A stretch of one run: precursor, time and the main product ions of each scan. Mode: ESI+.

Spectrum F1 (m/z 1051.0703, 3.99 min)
VS, above 50% of base peak | 480.2747
S, 20-50% | 481.2803, 498.2863, 516.3001
M, 5-20% | 462.2680, 464.2803, 482.2863, 499.2924, 500.2926, 504.3147

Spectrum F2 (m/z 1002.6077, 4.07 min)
VS, above 50% of base peak | 464.2807
S, 20-50% | 465.2842, 482.2911
M, 5-20% | 466.2823, 483.2949
W, below 5% | 339.2660, 500.3017

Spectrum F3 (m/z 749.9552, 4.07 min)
VS, above 50% of base peak | 464.2804
S, 20-50% | 465.2841
M, 5-20% | 466.2832, 482.2911
W, below 5% | 339.2668, 483.2951

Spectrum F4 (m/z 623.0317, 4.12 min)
VS, above 50% of base peak | 540.0061, 623.0309
S, 20-50% | 393.9706, 475.9930, 477.9884, 558.0154
M, 5-20% | 413.9754, 415.9736, 455.9860, 541.0059

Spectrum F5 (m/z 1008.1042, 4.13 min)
VS, above 50% of base peak | 464.2808
S, 20-50% | 465.2854, 482.2907, 522.2836
M, 5-20% | 466.2825, 480.2761, 483.2948, 498.2805, 500.3023, 523.2874

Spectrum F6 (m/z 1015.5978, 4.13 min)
VS, above 50% of base peak | 464.2795
S, 20-50% | 465.2839, 480.2766
M, 5-20% | 462.2658, 463.2692, 466.2828, 481.2776, 482.2885, 498.2899, 522.2849

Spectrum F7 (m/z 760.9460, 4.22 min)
VS, above 50% of base peak | 464.2819, 522.2845
S, 20-50% | 465.2861, 486.2652
M, 5-20% | 466.2812, 480.2783, 482.2918, 504.2785, 505.2776, 523.2901

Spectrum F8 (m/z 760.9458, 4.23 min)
VS, above 50% of base peak | 464.2803
S, 20-50% | 465.2861, 486.2616, 504.2760, 522.2840
M, 5-20% | 466.2851, 482.2884, 487.2701, 505.2813, 523.2886

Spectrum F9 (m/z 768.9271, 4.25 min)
VS, above 50% of base peak | 464.2799
S, 20-50% | 465.2841
M, 5-20% | 201.1638, 466.2788, 482.2940, 502.2258
W, below 5% | 339.2654, 503.2337, 520.2351, 522.2797

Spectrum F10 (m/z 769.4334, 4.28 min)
VS, above 50% of base peak | 464.2814
S, 20-50% | 465.2860
M, 5-20% | 201.1639, 466.2868, 482.2924, 502.2345, 522.2736
W, below 5% | 208.0652, 339.2694, 483.2928

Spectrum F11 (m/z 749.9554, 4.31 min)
VS, above 50% of base peak | 464.2807
S, 20-50% | 465.2845
M, 5-20% | 466.2820, 482.2913
W, below 5% | 339.2668, 483.2949

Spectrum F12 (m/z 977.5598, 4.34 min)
VS, above 50% of base peak | 464.2805, 478.2612
S, 20-50% | 465.2839, 479.2676
M, 5-20% | 335.2326, 353.2470, 460.2509, 480.2635, 482.2849
W, below 5% | 466.2776

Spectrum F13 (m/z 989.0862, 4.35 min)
VS, above 50% of base peak | 464.2809, 478.2612
S, 20-50% | 465.2814, 482.2910
M, 5-20% | 466.2814, 479.2650, 483.2968, 500.3047, 501.3114
W, below 5% | 480.2484

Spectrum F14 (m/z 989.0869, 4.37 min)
VS, above 50% of base peak | 464.2809, 478.2603
S, 20-50% | 465.2837, 482.2928
M, 5-20% | 466.2814, 479.2625, 483.2970, 500.3008, 501.3066
W, below 5% | 484.2924

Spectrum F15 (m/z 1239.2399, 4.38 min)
VS, above 50% of base peak | 464.2823, 482.2928
S, 20-50% | 465.2821, 478.2643, 483.2967, 500.3030, 999.6133, 1000.6053
M, 5-20% | 501.3024, 1001.6132

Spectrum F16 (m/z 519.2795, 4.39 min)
VS, above 50% of base peak | 464.2806, 486.2635
S, 20-50% | 148.0032, 201.1644, 465.2872, 502.2305
M, 5-20% | 126.0226, 215.1785, 339.2641, 466.2766

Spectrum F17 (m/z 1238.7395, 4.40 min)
VS, above 50% of base peak | 464.2788, 482.2944
S, 20-50% | 465.2828, 478.2613, 483.3006, 500.3013, 999.6057, 1000.6030
M, 5-20% | 484.2982, 501.3116

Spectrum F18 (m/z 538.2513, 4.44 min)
VS, above 50% of base peak | 538.2497
M, 5-20% | 502.2435, 520.2405, 521.2325, 521.2565
W, below 5% | 159.1123, 371.1920, 518.2097, 520.1522, 522.2532

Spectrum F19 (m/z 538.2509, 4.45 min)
VS, above 50% of base peak | 538.2465
S, 20-50% | 520.2411
M, 5-20% | 123.0555, 502.2421, 521.2372
W, below 5% | 201.1721, 251.1833, 255.2082, 381.3161, 503.2338

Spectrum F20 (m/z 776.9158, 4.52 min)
VS, above 50% of base peak | 464.2786
S, 20-50% | 465.2850, 518.2042
M, 5-20% | 208.0694, 339.2557, 466.2809, 482.2897, 519.2137, 520.2032, 536.2084

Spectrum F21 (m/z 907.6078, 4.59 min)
VS, above 50% of base peak | 354.2772, 372.2886, 464.2802
S, 20-50% | 337.2518, 355.2805, 408.3084, 465.2831
M, 5-20% | 373.2908, 390.2975, 409.3120

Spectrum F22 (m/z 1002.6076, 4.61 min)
VS, above 50% of base peak | 464.2811
S, 20-50% | 465.2843
M, 5-20% | 466.2826, 482.2914
W, below 5% | 483.2944, 500.3025

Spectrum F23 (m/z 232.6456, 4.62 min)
VS, above 50% of base peak | 126.0217
S, 20-50% | 159.1152, 161.1317
M, 5-20% | 107.0857, 108.0109, 131.0824, 133.1009, 145.1026, 147.1174, 173.1339

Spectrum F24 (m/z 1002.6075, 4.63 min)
VS, above 50% of base peak | 464.2811
S, 20-50% | 465.2845
M, 5-20% | 466.2831, 482.2910
W, below 5% | 483.2955, 500.3031

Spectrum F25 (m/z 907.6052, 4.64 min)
VS, above 50% of base peak | 464.2812
S, 20-50% | 465.2849
M, 5-20% | 466.2795, 482.2926
W, below 5% | 201.1644, 339.2701

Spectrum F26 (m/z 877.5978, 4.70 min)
VS, above 50% of base peak | 464.2828
S, 20-50% | 465.2904
M, 5-20% | 339.2697, 464.1650, 465.2252, 466.2775, 482.2986
W, below 5% | 201.1637, 208.0377, 482.2520

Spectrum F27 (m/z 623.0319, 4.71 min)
VS, above 50% of base peak | 540.0057, 623.0318
S, 20-50% | 393.9700, 475.9929, 477.9893, 558.0167
M, 5-20% | 331.9528, 413.9782, 415.9720, 455.9869

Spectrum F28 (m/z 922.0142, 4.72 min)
VS, above 50% of base peak | 922.0133
S, 20-50% | 464.2808
M, 5-20% | 465.2838
W, below 5% | 201.1667, 208.0633, 421.2431, 466.2790, 482.2890, 677.9728, 789.9868

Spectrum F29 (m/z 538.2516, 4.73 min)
VS, above 50% of base peak | 538.2515
M, 5-20% | 148.0021, 502.2323, 520.2396, 521.2369
W, below 5% | 159.1194, 337.2365, 503.2413, 520.1627, 522.2569

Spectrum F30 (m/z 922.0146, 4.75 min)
VS, above 50% of base peak | 922.0120
M, 5-20% | 464.2776
W, below 5% | 383.3067, 466.2719, 482.2841, 504.3047, 522.2917, 522.3265, 523.3321, 790.0074

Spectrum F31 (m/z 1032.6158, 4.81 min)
VS, above 50% of base peak | 464.2797
S, 20-50% | 465.2848, 482.2898
M, 5-20% | 399.3248, 417.3344, 466.2782, 483.2951, 500.3044
W, below 5% | 418.3340, 497.2912

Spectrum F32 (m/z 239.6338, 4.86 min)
VS, above 50% of base peak | 126.0213
S, 20-50% | 133.1003
M, 5-20% | 108.0126, 131.0854, 157.0997, 161.0972, 173.0945, 175.1130, 189.1643, 199.1465

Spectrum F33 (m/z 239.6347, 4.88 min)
VS, above 50% of base peak | 126.0219
M, 5-20% | 105.0734, 108.0117, 108.9949, 109.1022, 133.0968, 143.0873, 173.0960, 175.1109, 189.1624

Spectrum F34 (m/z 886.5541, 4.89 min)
VS, above 50% of base peak | 478.2619
S, 20-50% | 462.2614, 479.2694
M, 5-20% | 159.1129, 335.2281, 353.2465, 460.2558, 463.2694, 464.2825, 480.2756

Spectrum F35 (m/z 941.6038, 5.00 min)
VS, above 50% of base peak | 381.3124, 399.3239
S, 20-50% | 382.3163, 400.3279, 417.3353, 479.2806
M, 5-20% | 355.2619, 373.2707, 480.2779, 497.2952

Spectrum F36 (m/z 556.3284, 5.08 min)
VS, above 50% of base peak | 201.1603, 236.0571, 321.2539, 502.2926
S, 20-50% | 126.0233, 184.0701, 215.1764, 457.3287, 503.3008, 520.3047

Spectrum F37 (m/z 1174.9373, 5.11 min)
VS, above 50% of base peak | 356.2928, 374.3027
S, 20-50% | 357.2976, 783.6290
M, 5-20% | 339.2655, 375.3080, 414.2975, 765.6189, 766.6121, 784.6314

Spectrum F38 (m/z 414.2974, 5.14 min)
VS, above 50% of base peak | 133.1007, 147.1150, 159.1165, 161.1327, 199.1461, 211.1442, 213.1606, 215.1792, 397.3057, 414.2913

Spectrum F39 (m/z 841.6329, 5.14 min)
VS, above 50% of base peak | 414.2982
S, 20-50% | 415.2998
M, 5-20% | 339.2724, 432.3040, 433.3195, 450.3219
W, below 5% | 201.1651, 340.2784, 416.2845, 433.2832

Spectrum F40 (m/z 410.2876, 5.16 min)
VS, above 50% of base peak | 189.1643, 410.2834
S, 20-50% | 109.1008, 119.0845, 133.1015, 147.1178
M, 5-20% | 95.0867, 107.0871, 163.1487, 190.1692

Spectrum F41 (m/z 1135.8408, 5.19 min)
VS, above 50% of base peak | 343.2614
S, 20-50% | 344.2639
M, 5-20% | 325.2509, 361.2722
W, below 5% | 345.2659, 362.2767

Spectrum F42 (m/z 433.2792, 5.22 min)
VS, above 50% of base peak | 137.0463
M, 5-20% | 107.0864, 131.0830, 133.0991, 138.0484, 173.1284, 185.1300, 356.2916, 413.2738, 413.3093

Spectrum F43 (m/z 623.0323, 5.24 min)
VS, above 50% of base peak | 540.0064, 623.0336
S, 20-50% | 393.9681, 475.9931, 477.9891, 558.0179
M, 5-20% | 331.9549, 413.9748, 415.9736, 455.9886

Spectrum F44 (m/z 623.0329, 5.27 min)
VS, above 50% of base peak | 540.0076, 623.0319
S, 20-50% | 475.9937, 477.9888, 558.0155
M, 5-20% | 393.9717, 413.9743, 415.9704, 455.9880, 541.0088

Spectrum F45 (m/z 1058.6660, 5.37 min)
VS, above 50% of base peak | 506.3281
S, 20-50% | 441.3322, 507.3322
M, 5-20% | 383.3288, 442.3357, 459.3419, 504.3111, 508.3297, 524.3403
W, below 5% | 481.2953

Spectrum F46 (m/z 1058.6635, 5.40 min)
VS, above 50% of base peak | 506.3279
S, 20-50% | 441.3315, 507.3324
M, 5-20% | 383.3295, 442.3365, 459.3428, 504.3116, 508.3303, 524.3387
W, below 5% | 525.3411

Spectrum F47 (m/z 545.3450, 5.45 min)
VS, above 50% of base peak | 147.1164, 175.1501, 201.1628, 213.1646, 215.1786, 255.2104, 351.3012, 381.3143, 506.3291, 507.3325

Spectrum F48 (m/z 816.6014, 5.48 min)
VS, above 50% of base peak | 282.2770
M, 5-20% | 283.2811, 300.2870
W, below 5% | 252.2635, 301.2897

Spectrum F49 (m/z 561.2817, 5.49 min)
VS, above 50% of base peak | 142.9375
S, 20-50% | 148.0039
M, 5-20% | 144.9356, 201.1630, 441.3317, 506.3182, 506.3295, 526.2669, 528.3090, 561.2848

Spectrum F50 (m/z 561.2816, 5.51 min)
VS, above 50% of base peak | 142.9391
M, 5-20% | 144.9314, 148.0040, 161.1278, 215.1827, 255.2109, 441.3233, 442.3314, 506.3270, 528.3131

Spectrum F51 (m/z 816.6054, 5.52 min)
VS, above 50% of base peak | 282.2771
S, 20-50% | 283.2807
M, 5-20% | 184.0751, 252.2688, 282.2136, 300.2874, 383.3330, 441.3333, 442.3383, 561.2838

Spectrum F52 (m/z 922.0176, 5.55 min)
VS, above 50% of base peak | 922.0107
M, 5-20% | 184.0722, 282.2344, 282.2733, 441.3293, 456.3479, 457.3444, 561.2860, 790.0053
W, below 5% | 544.2615

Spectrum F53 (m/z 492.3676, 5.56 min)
VS, above 50% of base peak | 118.0853, 184.0733
S, 20-50% | 200.1279, 215.1775, 321.2562, 339.2667, 456.3404
M, 5-20% | 161.1344, 175.1490, 201.1623

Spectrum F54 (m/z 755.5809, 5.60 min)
VS, above 50% of base peak | 255.2083, 357.2794
S, 20-50% | 256.2126, 327.2618, 345.2812, 358.2779
M, 5-20% | 181.1239, 273.2250, 309.2608, 361.2385

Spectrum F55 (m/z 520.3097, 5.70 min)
VS, above 50% of base peak | 184.0732, 395.2923
S, 20-50% | 126.0218, 367.3005, 377.2845
M, 5-20% | 161.1318, 259.2041, 269.1868, 486.2629, 520.3114

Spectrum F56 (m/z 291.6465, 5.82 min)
VS, above 50% of base peak | 184.0721
S, 20-50% | 104.1082, 149.0099, 216.9758, 228.9794
M, 5-20% | 104.0952, 151.1111, 167.0271, 240.0971, 258.0469

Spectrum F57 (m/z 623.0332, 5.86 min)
VS, above 50% of base peak | 540.0061, 623.0335
S, 20-50% | 393.9701, 455.9849, 475.9926, 477.9888, 558.0161
M, 5-20% | 331.9501, 413.9740, 541.0073

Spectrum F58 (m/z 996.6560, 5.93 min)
VS, above 50% of base peak | 496.3374
S, 20-50% | 184.0727, 497.3425
M, 5-20% | 104.1076, 365.3210, 383.3309, 464.2811, 498.3467
W, below 5% | 385.3402, 478.3265

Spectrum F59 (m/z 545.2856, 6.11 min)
VS, above 50% of base peak | 142.9386, 184.0730, 545.2809
M, 5-20% | 104.1078, 485.2617
W, below 5% | 124.9997, 144.9369, 146.9841, 340.2954

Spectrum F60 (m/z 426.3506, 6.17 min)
VS, above 50% of base peak | 426.3510
S, 20-50% | 144.1013
M, 5-20% | 121.0994, 149.1325, 184.0711, 247.2386, 255.1701, 265.2511, 297.2165, 367.2791

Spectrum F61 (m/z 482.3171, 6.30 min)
VS, above 50% of base peak | 339.2859, 341.3052, 381.3180
S, 20-50% | 189.1680, 201.1620, 245.2286, 308.2843, 342.3083, 382.3077
M, 5-20% | 340.2846

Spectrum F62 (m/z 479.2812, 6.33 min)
VS, above 50% of base peak | 381.3119
S, 20-50% | 245.2267, 382.3190
M, 5-20% | 133.1034, 149.1304, 161.0967, 161.1328, 175.1099, 189.1653, 383.3160

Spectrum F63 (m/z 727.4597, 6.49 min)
VS, above 50% of base peak | 727.4594
W, below 5% | 133.0800, 184.0771, 319.1859, 319.2184, 320.2327, 442.3370, 542.4928

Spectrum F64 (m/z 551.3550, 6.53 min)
VS, above 50% of base peak | 551.3531
M, 5-20% | 184.0726
W, below 5% | 104.1075, 155.0699, 171.0636, 199.0958, 287.1495, 301.1357, 425.2280, 465.2436

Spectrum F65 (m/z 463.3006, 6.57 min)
VS, above 50% of base peak | 463.2999
S, 20-50% | 294.3132
W, below 5% | 126.0221, 171.0634, 184.0759, 188.0628, 215.0852, 312.3229, 337.1545, 377.1918

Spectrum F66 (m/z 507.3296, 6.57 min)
VS, above 50% of base peak | 507.3265
M, 5-20% | 104.1065, 184.0726
W, below 5% | 125.0011, 127.0336, 171.0598, 232.0928, 339.2768, 381.1919, 505.4312

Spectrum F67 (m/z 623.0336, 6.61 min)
VS, above 50% of base peak | 540.0040, 623.0319
S, 20-50% | 393.9688, 455.9862, 475.9968, 477.9873, 558.0166
M, 5-20% | 413.9768, 415.9712, 541.0057

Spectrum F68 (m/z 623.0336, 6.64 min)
VS, above 50% of base peak | 540.0053, 623.0300
S, 20-50% | 393.9683, 413.9771, 455.9812, 475.9933, 477.9865, 558.0089
M, 5-20% | 331.9537, 415.9718

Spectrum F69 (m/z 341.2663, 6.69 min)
VS, above 50% of base peak | 341.2624
M, 5-20% | 184.0554, 254.2536, 294.2830, 323.2761, 334.9859
W, below 5% | 133.0943, 139.1164, 185.0118, 235.2077

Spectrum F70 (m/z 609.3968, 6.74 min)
VS, above 50% of base peak | 609.3978
S, 20-50% | 151.0768, 309.1997
M, 5-20% | 165.0918, 166.0920, 184.0712, 191.1093, 217.0794, 321.2353, 325.1927

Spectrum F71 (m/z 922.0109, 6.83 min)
VS, above 50% of base peak | 922.0158
M, 5-20% | 107.0805, 184.0701, 270.9738, 301.1479, 337.2715, 359.2320, 383.3252, 464.2785, 544.2435

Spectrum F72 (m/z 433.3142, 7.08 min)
VS, above 50% of base peak | 153.0395, 433.3192
M, 5-20% | 136.0087, 136.0224, 137.0424, 140.0444, 154.0236, 164.9867, 213.0683, 219.1705

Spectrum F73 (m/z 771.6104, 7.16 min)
VS, above 50% of base peak | 353.2639
S, 20-50% | 441.3314
M, 5-20% | 354.2653, 442.3383
W, below 5% | 439.3129, 459.3468

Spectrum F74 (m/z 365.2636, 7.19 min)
VS, above 50% of base peak | 365.2623
W, below 5% | 98.9614, 150.0715, 159.0375, 169.1021, 184.0691, 187.1472, 197.0472, 255.0640, 363.2694

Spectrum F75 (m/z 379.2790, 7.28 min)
VS, above 50% of base peak | 379.2804
M, 5-20% | 184.0755, 377.2602
W, below 5% | 105.0732, 131.0808, 210.1277, 211.1263, 287.1575, 331.9294, 336.1543

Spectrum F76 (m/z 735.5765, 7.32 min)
VS, above 50% of base peak | 379.2771
S, 20-50% | 184.0726, 380.2809
M, 5-20% | 185.0788, 376.3200
W, below 5% | 325.2023, 355.1646, 380.1441, 429.3021, 544.2500

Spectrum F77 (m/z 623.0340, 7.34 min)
VS, above 50% of base peak | 540.0060, 623.0309
S, 20-50% | 393.9716, 475.9962, 477.9852, 558.0122
M, 5-20% | 331.9550, 413.9756, 415.9711, 455.9871

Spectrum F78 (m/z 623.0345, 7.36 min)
VS, above 50% of base peak | 540.0062, 623.0325
S, 20-50% | 393.9700, 413.9714, 455.9887, 475.9938, 477.9902, 558.0186
M, 5-20% | 331.9521, 541.0110

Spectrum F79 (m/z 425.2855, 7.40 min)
VS, above 50% of base peak | 425.2853
M, 5-20% | 119.0845, 135.1180, 150.0339, 255.0793, 256.0834, 287.1132, 311.1664, 423.0952, 423.2590

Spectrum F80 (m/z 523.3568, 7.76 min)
VS, above 50% of base peak | 523.3539
S, 20-50% | 148.0030
M, 5-20% | 137.0368, 184.0728, 211.0917, 341.3087, 486.2635, 487.2664, 521.3275, 521.3843

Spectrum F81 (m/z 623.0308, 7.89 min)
VS, above 50% of base peak | 540.0057, 623.0327
S, 20-50% | 393.9728, 455.9886, 475.9908, 477.9891, 558.0190
M, 5-20% | 351.9571, 413.9799, 541.0168

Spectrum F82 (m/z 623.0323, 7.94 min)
VS, above 50% of base peak | 540.0071, 623.0274
S, 20-50% | 393.9700, 477.9889, 558.0182
M, 5-20% | 351.9563, 413.9702, 455.9868, 457.9856, 475.9938

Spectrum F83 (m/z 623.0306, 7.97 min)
VS, above 50% of base peak | 540.0049, 623.0319
S, 20-50% | 393.9665, 475.9948, 477.9893, 558.0177
M, 5-20% | 331.9483, 413.9708, 415.9738, 455.9866

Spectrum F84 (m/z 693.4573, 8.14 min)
VS, above 50% of base peak | 693.4518
S, 20-50% | 505.3440
M, 5-20% | 189.1074, 211.0933, 437.2118, 506.3548, 691.5244
W, below 5% | 125.0948, 193.0821, 438.2257

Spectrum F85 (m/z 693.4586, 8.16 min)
VS, above 50% of base peak | 693.4571
S, 20-50% | 505.3504
M, 5-20% | 125.0955, 184.0702, 211.0938, 437.2075, 505.2750, 506.3558, 691.4529, 691.5096

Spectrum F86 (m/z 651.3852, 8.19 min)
VS, above 50% of base peak | 651.3854
M, 5-20% | 162.9970, 184.0736, 205.0107, 209.0487, 221.0077, 223.0189, 452.3584, 475.3457, 649.4538

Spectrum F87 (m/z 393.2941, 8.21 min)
VS, above 50% of base peak | 393.2921
S, 20-50% | 149.0236
M, 5-20% | 184.0733, 264.2737, 281.1669
W, below 5% | 150.0297, 151.1465, 185.0905, 265.2678, 311.2003

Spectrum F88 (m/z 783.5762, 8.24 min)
VS, above 50% of base peak | 393.2951, 413.2632
S, 20-50% | 394.2988
M, 5-20% | 184.0724, 301.1394, 414.2681
W, below 5% | 415.2683

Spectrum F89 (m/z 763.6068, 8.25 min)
VS, above 50% of base peak | 184.0730
M, 5-20% | 184.0431, 185.0795, 375.3156, 377.2986, 393.2934, 394.2955, 413.2626
W, below 5% | 148.0112, 393.2542

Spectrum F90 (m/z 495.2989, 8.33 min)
VS, above 50% of base peak | 495.2977
M, 5-20% | 158.9696, 184.0794, 492.3700, 493.3520
W, below 5% | 101.0636, 193.1214, 224.1364, 457.3429, 483.3018

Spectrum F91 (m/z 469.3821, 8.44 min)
VS, above 50% of base peak | 469.3817
S, 20-50% | 401.2920
M, 5-20% | 109.0991, 164.0771, 204.1339, 402.3060, 425.3382
W, below 5% | 215.2017, 232.1304

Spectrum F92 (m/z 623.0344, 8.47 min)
VS, above 50% of base peak | 540.0004, 623.0302
S, 20-50% | 393.9740, 415.9681, 455.9759, 475.9865, 477.9863, 558.0190
M, 5-20% | 226.9485, 413.9780

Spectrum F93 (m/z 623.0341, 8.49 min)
VS, above 50% of base peak | 540.0021, 623.0358
S, 20-50% | 393.9671, 413.9706, 415.9771, 455.9846, 475.9944, 477.9874, 558.0131
M, 5-20% | 226.9539

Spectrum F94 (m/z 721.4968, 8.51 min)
VS, above 50% of base peak | 184.0738
S, 20-50% | 721.5054
M, 5-20% | 185.0676, 211.0844, 264.2650, 437.2217, 441.2970, 533.3641
W, below 5% | 438.2201, 534.3699

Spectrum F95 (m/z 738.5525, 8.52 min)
VS, above 50% of base peak | 738.5485
M, 5-20% | 184.0728
W, below 5% | 200.9411, 201.1684, 317.2032, 321.2120, 464.2816, 484.3405, 558.4791, 735.4986

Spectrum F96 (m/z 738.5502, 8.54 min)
VS, above 50% of base peak | 738.5502
M, 5-20% | 184.0736, 200.9500
W, below 5% | 134.9977, 226.9513, 340.2515, 464.2926, 484.3276, 544.2642, 558.4865

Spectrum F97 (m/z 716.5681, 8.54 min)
VS, above 50% of base peak | 184.0724, 264.2674
S, 20-50% | 252.2666
M, 5-20% | 264.2212, 265.2672, 282.2729, 383.2830, 441.3006, 518.4896, 536.5117

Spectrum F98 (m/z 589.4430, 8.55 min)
VS, above 50% of base peak | 589.4451
M, 5-20% | 199.0903, 200.9552, 216.9240, 383.2818, 388.2068, 527.4811, 531.5166, 587.4485, 587.4895

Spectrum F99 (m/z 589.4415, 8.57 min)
VS, above 50% of base peak | 589.4422
M, 5-20% | 184.8900, 188.0623, 200.9550, 218.0689, 463.3031, 527.4900, 587.3711, 587.4252, 587.4705

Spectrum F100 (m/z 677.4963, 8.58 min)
VS, above 50% of base peak | 677.4999
S, 20-50% | 200.9501
M, 5-20% | 158.9649, 162.0495, 184.0710, 226.9551, 264.2664, 544.2715, 585.5177, 675.5264

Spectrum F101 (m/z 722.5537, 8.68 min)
VS, above 50% of base peak | 722.5507
S, 20-50% | 184.0714
W, below 5% | 134.9992, 185.0780, 216.9393, 226.9453, 441.2864, 455.3058, 719.4728, 719.5179

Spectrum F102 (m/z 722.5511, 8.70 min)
VS, above 50% of base peak | 184.0730, 722.5464
M, 5-20% | 200.9388, 200.9595, 226.9536, 301.1347, 441.2914, 719.4928
W, below 5% | 244.9828, 542.4622

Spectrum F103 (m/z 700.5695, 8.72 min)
VS, above 50% of base peak | 184.0717, 264.2680
S, 20-50% | 226.9502, 252.2722, 265.2679
M, 5-20% | 158.9580, 252.2481, 282.2792, 502.5047, 521.5093

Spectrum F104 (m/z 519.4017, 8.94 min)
VS, above 50% of base peak | 517.4282
S, 20-50% | 148.0065, 301.1356, 361.2337, 459.3837, 486.2595, 504.2701
M, 5-20% | 147.9642, 486.4483, 516.5242

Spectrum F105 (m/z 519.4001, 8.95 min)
VS, above 50% of base peak | 519.4003
S, 20-50% | 148.0041, 517.4392
M, 5-20% | 135.0060, 242.8505, 244.9923, 249.9154, 486.2689, 504.2578, 517.3331

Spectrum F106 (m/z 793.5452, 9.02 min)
VS, above 50% of base peak | 542.4901, 666.4772, 725.5576
S, 20-50% | 146.9801, 226.9472, 542.4208, 543.4764, 667.4833, 726.5557
M, 5-20% | 135.0057

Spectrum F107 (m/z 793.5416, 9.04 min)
VS, above 50% of base peak | 542.4899, 666.4781, 725.5569
S, 20-50% | 146.9798, 226.9474, 543.4852, 667.4639, 725.5023, 726.5516
M, 5-20% | 184.0770

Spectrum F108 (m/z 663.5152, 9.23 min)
VS, above 50% of base peak | 663.5162
M, 5-20% | 252.2621, 351.2562, 407.2706, 660.4773, 660.5313, 661.4787, 661.5324
W, below 5% | 264.2441, 447.3252

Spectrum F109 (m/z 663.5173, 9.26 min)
VS, above 50% of base peak | 663.5222
S, 20-50% | 351.2516, 660.5114, 660.5319, 661.5197
M, 5-20% | 221.1116, 264.2579, 311.2944, 407.2781, 659.5259

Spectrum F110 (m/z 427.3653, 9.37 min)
VS, above 50% of base peak | 427.3649
M, 5-20% | 399.3018, 399.3354, 400.3262
W, below 5% | 158.9537, 186.8815, 190.1218, 254.2206, 372.3217, 425.2142

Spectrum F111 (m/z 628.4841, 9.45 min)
VS, above 50% of base peak | 560.4993
S, 20-50% | 561.5021
M, 5-20% | 560.4071, 562.5014
W, below 5% | 218.9238, 226.9449, 561.4204, 626.5018

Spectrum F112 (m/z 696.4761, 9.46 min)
VS, above 50% of base peak | 560.5000
S, 20-50% | 561.4988
M, 5-20% | 158.9604, 206.8912, 218.8786, 218.9243, 226.9185, 226.9501, 264.2742, 560.3428

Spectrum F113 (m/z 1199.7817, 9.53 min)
VS, above 50% of base peak | 1199.7794
W, below 5% | 430.9097, 795.6152, 1197.7040, 1197.7809

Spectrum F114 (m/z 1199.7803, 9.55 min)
VS, above 50% of base peak | 1199.7754
M, 5-20% | 226.9521, 726.5579
W, below 5% | 134.9988, 216.9184, 218.9204, 362.9293, 570.3680, 899.5072, 1197.7705

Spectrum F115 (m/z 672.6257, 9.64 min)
VS, above 50% of base peak | 672.6324
S, 20-50% | 216.9228
M, 5-20% | 158.9653, 193.0548, 196.8662, 200.9540, 226.9501, 371.1367, 410.8535, 670.5794

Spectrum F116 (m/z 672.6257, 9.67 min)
VS, above 50% of base peak | 672.6242
M, 5-20% | 135.0049, 200.9326, 200.9505, 216.9226, 218.9163, 226.9509, 400.8241, 468.9843, 669.4943

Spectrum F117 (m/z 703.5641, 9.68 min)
VS, above 50% of base peak | 184.0716
S, 20-50% | 226.9510
M, 5-20% | 158.9652, 200.9529, 216.9225, 228.9554, 645.3732, 701.5247, 701.5626
W, below 5% | 124.9940

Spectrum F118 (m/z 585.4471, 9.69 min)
VS, above 50% of base peak | 585.4437
M, 5-20% | 529.3913
W, below 5% | 158.9676, 175.0720, 176.0628, 226.9611, 333.1546, 530.2586, 530.3685, 530.4095

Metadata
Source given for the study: animalia
Acquired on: maXis
Preparation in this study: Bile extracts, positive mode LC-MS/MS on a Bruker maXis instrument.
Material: bile
Method: positive mode LC-MS/MS, maXis
Title: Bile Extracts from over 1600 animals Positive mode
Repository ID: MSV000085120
